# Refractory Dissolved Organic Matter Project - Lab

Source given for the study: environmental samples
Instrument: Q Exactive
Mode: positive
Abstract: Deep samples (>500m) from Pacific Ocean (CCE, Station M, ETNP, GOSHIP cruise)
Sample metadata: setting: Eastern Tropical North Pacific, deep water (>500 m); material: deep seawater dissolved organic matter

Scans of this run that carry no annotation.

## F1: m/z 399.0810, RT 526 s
peak_mz  Abund
209.1324  237
211.1117  253
253.1594  231
265.1227  228
269.1530  276
279.1378  386
279.1749  248
293.1541  402
293.1906  240
295.1722  282
297.1500  311
297.1849  229
307.1335  389
307.1692  436
311.1642  426
311.2004  339
321.1501  388
321.1854  573
325.1432  365
325.1803  619
339.1223  234
339.1657  901
339.1924  999
339.2321  247
349.1449  243
349.1818  319
353.1744  332
353.2118  565
353.2485  232
355.1896  322
367.1537  644
367.1913  814
381.0735  246
381.1695  307
381.2084  607
383.9954  280

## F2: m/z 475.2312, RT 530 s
peak_mz  Abund
119.0854  453
121.1012  483
133.1011  473
145.1011  373
161.0956  427
163.0751  371
175.1122  392
191.1060  397
215.1065  387
217.0872  377
227.1074  449
229.1225  500
231.1383  377
283.1326  401
285.1485  491
313.1815  433
323.1655  627
337.1818  386
347.1632  379
351.1600  400
351.1965  395
355.1924  582
365.1765  572
369.2087  448
379.1907  412
383.1819  759
397.1996  530
397.2401  382
401.1985  480
415.2125  610
425.2360  429
431.2445  505
439.2104  699
443.2072  999
457.2166  523
457.2647  386

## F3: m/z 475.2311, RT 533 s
peak_mz  Abund
107.0846  397
121.1003  558
123.0796  418
133.1006  464
135.0797  396
137.0954  411
159.1161  465
177.0903  391
179.1056  426
189.0905  488
203.1053  424
205.1219  512
231.1002  424
233.1165  452
241.1221  411
257.1548  406
323.1643  657
337.1432  459
337.1793  572
341.1752  434
351.1582  400
355.1909  554
365.1770  590
369.1681  449
369.2039  657
383.1872  808
397.2014  448
411.1804  420
415.2148  542
425.1957  421
429.2260  501
431.2453  565
439.1711  465
439.2115  398
443.2064  999
457.2169  783

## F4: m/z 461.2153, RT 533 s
peak_mz  Abund
107.0855  17
123.0799  17
149.0962  17
161.0959  17
173.0966  17
189.0913  21
215.1068  19
255.1380  20
267.1390  20
271.1339  20
283.1331  19
295.1335  17
295.1696  18
299.1669  18
323.1652  32
323.2015  17
327.1615  19
337.1847  26
341.1776  22
351.1596  24
351.1977  21
365.1763  25
365.2126  20
369.1715  31
369.2086  21
383.1884  22
383.2252  25
387.1843  19
401.1913  34
401.2405  25
411.2191  18
417.2219  26
425.1917  25
429.1857  43
443.2468  30
461.2145  999

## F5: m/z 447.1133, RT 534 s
peak_mz  Abund
337.1811  6
369.2077  6
387.2176  6
403.2086  8
415.1707  8
429.2318  8
432.0957  7
447.1134  999

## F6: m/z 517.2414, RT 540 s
peak_mz  Abund
107.0846  19
121.0999  17
123.0791  18
135.0795  16
135.1159  17
137.0952  18
145.0998  19
151.0742  16
173.0947  23
191.1060  16
203.1045  18
215.1047  16
229.1207  22
245.1525  18
259.1317  20
269.1153  18
271.1303  16
349.1784  15
351.1574  20
457.2190  18
467.2401  21
473.2550  42
481.2236  30
485.2072  47
499.2617  24
503.9991  22
517.2414  999

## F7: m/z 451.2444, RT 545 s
peak_mz  Abund
137.0959  6
141.0540  6
217.1221  6
281.1551  8
309.1482  6
359.1952  6
363.1960  6
391.2275  10
413.1965  7
415.1662  11
415.2133  9
419.2227  9
433.1880  14
451.2472  999

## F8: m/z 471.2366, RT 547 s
peak_mz  Abund
109.0999  27
121.0999  27
133.0999  28
135.0788  26
147.1157  26
149.0945  26
159.1154  26
173.0951  26
177.0895  29
199.1098  26
229.1209  30
231.0996  26
241.1206  27
267.1352  26
323.1996  26
333.1838  37
337.1785  27
351.1930  35
361.1769  32
365.1715  26
365.2108  28
379.1872  38
379.2260  30
393.2057  45
397.1974  26
407.2207  29
411.2144  55
411.2527  27
421.2383  28
425.2320  36
427.2453  34
439.2068  52
453.2170  44
453.2640  34
455.9979  36
471.2416  999

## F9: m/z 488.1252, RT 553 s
peak_mz  Abund
77.0413  42
91.0569  177
93.0363  32
105.0725  195
114.0728  45
128.0887  45
326.9644  26
340.9794  31
344.9754  506
358.9911  541
362.9857  26
367.9914  44
382.0057  45
413.0204  22
429.0511  999
447.0618  116
472.0941  47
488.1274  89

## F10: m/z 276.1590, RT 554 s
peak_mz  Abund
261.1257  35
276.1592  999

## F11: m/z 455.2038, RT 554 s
peak_mz  Abund
95.0853  436
119.0852  529
121.1007  416
125.0205  487
159.1165  507
185.1317  413
187.1122  416
201.0900  401
201.1272  443
205.1220  410
217.1215  433
231.1382  494
255.1369  432
293.1541  559
309.1837  877
335.1642  607
335.2014  584
349.1794  573
349.2165  432
353.1758  424
360.1663  614
363.1593  599
363.1948  618
377.2117  999
381.1692  427
381.2074  656
395.1841  610
395.2231  895
405.2071  421
409.2390  426
411.2141  589
419.2146  657
423.1807  569
423.2167  452
437.2303  599
437.2717  579

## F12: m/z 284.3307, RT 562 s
peak_mz  Abund
264.0568  6
268.0527  7
284.3304  999

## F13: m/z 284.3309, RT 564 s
peak_mz  Abund
264.0575  6
284.3304  999

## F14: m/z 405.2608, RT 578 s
peak_mz  Abund
95.0854  18
109.1013  18
149.0962  21
157.1012  20
163.1115  17
187.1110  16
189.0916  18
199.1115  16
201.1639  22
210.9757  17
213.1272  19
215.1073  18
219.1011  16
221.1328  16
239.1066  16
241.1221  19
247.0945  16
251.1434  17
257.1544  23
265.1215  17
295.1701  20
309.1861  19
313.1816  33
313.2143  17
327.1968  31
331.1927  21
345.1838  33
355.1911  17
355.2287  21
369.1692  29
369.2062  28
373.1456  18
373.2023  23
373.2393  18
387.2258  21
405.2633  999

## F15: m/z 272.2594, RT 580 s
peak_mz  Abund
62.0597  689
212.1512  274
226.1662  536
230.2465  515
244.2634  265
254.2482  396
255.2303  583
257.0956  385
257.1316  379
272.2581  999

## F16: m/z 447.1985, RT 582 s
peak_mz  Abund
107.0852  14
119.0853  19
121.1009  16
123.0797  18
133.1007  16
147.1158  16
151.1114  14
153.0900  14
171.1171  18
173.0954  17
175.1115  15
177.0902  15
179.1067  14
183.1158  15
211.1111  14
231.1007  15
231.1385  15
255.1364  14
285.1458  15
291.1751  17
305.1549  15
309.1478  17
309.1863  15
311.2026  14
323.1660  14
327.1981  14
337.1806  15
351.1962  15
355.1924  17
397.2397  17
411.1805  21
411.2159  29
415.2061  20
415.2497  19
432.0023  26
447.1919  999

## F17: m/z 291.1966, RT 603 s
peak_mz  Abund
57.0701  37
121.1007  48
123.1167  34
133.0644  100
147.0435  341
149.1317  45
161.0953  40
163.1476  42
171.1167  33
175.1108  36
179.0696  642
203.1059  999
217.1591  41
217.1935  31
231.1377  59
231.1744  41
231.2106  32
235.1317  505
245.1520  32
249.1270  54
249.1830  93
255.1738  32
259.1685  589
263.1411  53
263.1776  35
267.0202  37
271.0165  101
273.1849  73
273.2208  58
276.1133  42
276.1485  35
279.0217  39
281.0380  111
285.0329  74
289.0270  77
291.1974  208

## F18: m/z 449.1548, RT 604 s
peak_mz  Abund
107.0851  25
109.1004  25
123.0797  29
133.0642  977
133.1001  21
135.0798  20
137.0955  21
147.1157  21
149.0948  21
159.1158  23
185.1314  26
201.1265  22
311.1636  24
367.1037  38
368.0397  25
370.0401  29
375.2325  22
383.0950  142
385.1197  33
389.2103  26
393.1076  22
401.1080  30
403.1214  273
406.1114  47
408.1309  29
413.2308  22
417.2067  27
421.1329  999
426.1375  289
431.2605  28
431.9998  31
444.1485  224

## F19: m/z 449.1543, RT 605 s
peak_mz  Abund
105.0693  21
123.0801  22
133.0642  999
157.1008  26
159.1160  21
368.0386  21
375.1942  27
381.0794  22
383.0961  130
385.1157  24
389.2071  32
389.2473  24
403.1221  243
406.1107  28
408.1287  34
411.2134  21
413.2276  23
417.2390  22
421.1326  799
426.1377  286
431.9987  40
444.1483  172

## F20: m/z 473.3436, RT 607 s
peak_mz  Abund
472.2825  11
472.3894  10
473.2517  101
473.2809  60
473.3430  999

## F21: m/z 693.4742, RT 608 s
peak_mz  Abund
61.0431  33
81.9874  38
94.1062  43
100.0544  37
109.0642  39
114.0532  38
128.9979  35
156.1978  39
211.9964  35
213.1253  55
224.0393  39
285.8690  35
286.9637  38
320.7879  35
351.2550  38
357.1487  76
358.1541  39
379.8414  43
602.4623  47
615.4365  36
687.2169  43
693.4840  999

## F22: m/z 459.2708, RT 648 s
peak_mz  Abund
60.9579  24
78.0422  35
80.9927  24
83.0855  32
89.0595  26
102.8744  26
104.9576  24
119.0849  29
120.0146  24
125.0949  30
151.1106  36
155.0942  26
175.1113  26
233.1526  28
319.1310  31
441.2997  44
444.0936  29
456.0025  27
456.5381  30
459.2652  999

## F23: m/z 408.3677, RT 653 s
peak_mz  Abund
54.9018  60
78.9238  61
87.0431  96
93.0147  55
97.0105  57
100.0100  55
123.1158  61
131.8244  54
150.0330  58
178.8218  60
202.9830  57
237.8480  57
289.7329  68
290.9081  55
318.6706  59
352.2346  71
399.0215  73
408.3628  999

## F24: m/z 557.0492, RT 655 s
peak_mz  Abund
91.0536  127
149.0952  36
165.0685  49
179.0846  72
193.1003  184
194.1081  666
196.9952  999
198.9931  915
219.1167  39
222.1026  39
232.1239  30
235.0740  29
237.1259  33
240.0197  27
251.1419  72
263.1418  56
265.1205  70
273.0262  931
274.0289  26
275.0242  868
283.1318  346
291.1363  41
322.1336  28
335.1760  36
338.1301  41
339.1364  122
340.1443  44
350.2011  53
363.1726  27
395.1987  402
419.0620  101
421.0595  66
447.1295  29
449.1294  32
475.1269  34
477.1217  43

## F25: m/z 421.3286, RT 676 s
peak_mz  Abund
51.9715  12
53.0750  15
71.9046  15
103.0487  15
110.1271  14
129.0726  14
185.9053  17
238.8482  15
269.1060  14
284.2913  27
329.8570  18
360.1790  16
383.3844  20
403.1729  19
421.3261  999

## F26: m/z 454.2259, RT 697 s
peak_mz  Abund
83.0968  337
126.8985  481
128.0645  327
141.9154  295
144.1009  361
170.0387  348
178.1625  301
232.9519  531
240.2304  325
241.1479  348
254.7637  291
319.3017  371
336.8034  999
386.1835  949
426.8005  540

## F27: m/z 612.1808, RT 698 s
peak_mz  Abund
91.0569  448
93.0537  42
114.0729  107
149.0443  95
167.0549  292
168.0545  55
169.0514  54
221.0836  105
223.0801  45
239.0943  555
240.0949  182
241.0913  252
268.9770  82
270.9747  67
285.0084  211
286.0089  93
287.0094  150
288.9854  43
299.0608  402
300.0612  170
301.0584  318
303.0189  122
304.0200  62
305.0178  111
344.9737  46
346.9732  74
355.0688  595
356.0694  388
357.0669  999
373.0791  99
374.0801  71
375.0773  174
417.0349  77
418.9942  57
419.9941  56
420.9921  188

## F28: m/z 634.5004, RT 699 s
peak_mz  Abund
91.9307  16
113.0607  15
120.8870  14
251.8640  15
266.1724  166
281.1731  94
289.2938  23
335.7794  13
337.0511  14
346.8453  14
376.3174  647
391.3155  23
432.4242  13
535.9930  14
624.0162  14
634.5002  999

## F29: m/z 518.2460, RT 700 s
peak_mz  Abund
336.3253  116
368.3514  152
369.3546  22
376.3175  999
377.3208  125
390.3331  530
391.3363  75

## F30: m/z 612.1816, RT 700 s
peak_mz  Abund
91.0569  396
114.0729  124
149.0442  103
167.0550  291
168.0545  48
169.0515  69
221.0838  100
223.0812  49
225.0429  50
239.0944  548
240.0949  173
241.0912  271
268.9775  86
270.9739  80
285.0086  221
286.0092  92
287.0087  158
288.9855  58
299.0611  409
300.0616  166
301.0583  341
303.0197  134
304.0197  47
305.0185  94
344.9752  46
346.9734  68
355.0691  592
356.0695  365
357.0670  999
373.0797  111
374.0803  68
375.0775  194
417.0333  91
418.9917  68
419.9969  45
420.9923  184

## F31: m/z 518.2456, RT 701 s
peak_mz  Abund
336.3250  131
368.3512  151
376.3177  999
390.3334  545

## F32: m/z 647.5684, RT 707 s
peak_mz  Abund
181.0020  6
316.3134  8
476.0957  5
557.4976  5
647.5665  999

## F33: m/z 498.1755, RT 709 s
peak_mz  Abund
51.9277  277
52.0639  280
68.9065  298
81.0697  384
106.0988  341
107.0775  362
236.8767  346
241.1027  397
265.2562  331
319.2991  999
372.1666  949
411.4934  319
436.6670  404

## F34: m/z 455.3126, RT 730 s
peak_mz  Abund
67.0620  19
67.9956  19
111.8741  22
112.1036  18
134.0344  20
134.8305  19
141.1268  85
156.8217  20
171.0046  66
189.0150  60
298.2664  20
315.1557  303
329.1370  59
329.1729  129
379.3991  24
385.1965  42
387.1783  98
447.9899  21
455.3187  999

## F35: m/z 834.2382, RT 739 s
peak_mz  Abund
91.0570  287
114.0726  98
149.0443  254
167.0549  680
168.0551  81
221.0835  135
225.0425  322
227.0403  86
239.0943  868
240.0944  250
241.0907  253
268.9787  94
281.0512  84
285.0071  270
286.0104  89
287.0061  96
299.0611  999
300.0612  347
301.0589  513
303.0198  104
344.9744  196
345.9770  94
346.9745  106
355.0685  799
356.0696  437
357.0663  592
359.0280  466
360.0279  237
361.0246  296
373.0802  147
374.0811  109
375.0786  116
415.0398  80
417.0365  105
418.9986  105
420.9982  79

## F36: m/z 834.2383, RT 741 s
peak_mz  Abund
91.0568  249
114.0732  105
149.0444  195
167.0549  597
168.0549  74
221.0837  164
223.0632  76
225.0426  315
226.0450  82
239.0942  858
240.0945  217
241.0907  229
268.9794  79
281.0511  84
285.0090  242
287.0095  96
299.0607  999
300.0612  402
301.0581  396
303.0225  112
344.9794  90
345.9789  117
346.9763  116
355.0688  838
356.0691  465
357.0673  582
359.0275  467
360.0285  269
361.0253  340
373.0792  150
374.0836  126
375.0814  121
415.0416  117
417.0378  117
418.9968  87
420.9969  99

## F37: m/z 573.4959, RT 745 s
peak_mz  Abund
66.0268  454
68.0094  431
68.0214  465
73.0688  541
87.0146  488
88.9126  528
94.1141  574
113.8403  578
170.9396  452
219.0488  481
231.1315  546
235.8121  495
332.8885  498
385.1803  929
465.8461  516
541.4793  999
543.0464  587

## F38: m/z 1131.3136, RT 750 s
peak_mz  Abund
91.0566  334
114.0728  194
149.0443  182
167.0548  818
168.0554  185
169.0522  106
196.9514  70
221.0841  181
222.0858  83
225.0421  573
226.0438  141
227.0215  82
227.0400  69
239.0941  999
240.0959  408
241.0935  156
281.0518  118
285.0103  212
286.0102  133
299.0609  896
300.0603  526
301.0581  336
303.0216  133
344.9779  177
355.0686  472
356.0691  267
357.0689  201
358.0708  123
359.0273  752
360.0283  470
361.0250  359
362.0283  122
373.0816  92
416.0411  113
634.4365  69
741.5294  69

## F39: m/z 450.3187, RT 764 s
peak_mz  Abund
358.3068  185
360.3225  999
376.3177  21
404.3109  82
450.3181  996

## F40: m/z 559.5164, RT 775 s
peak_mz  Abund
385.1784  7
559.5154  999
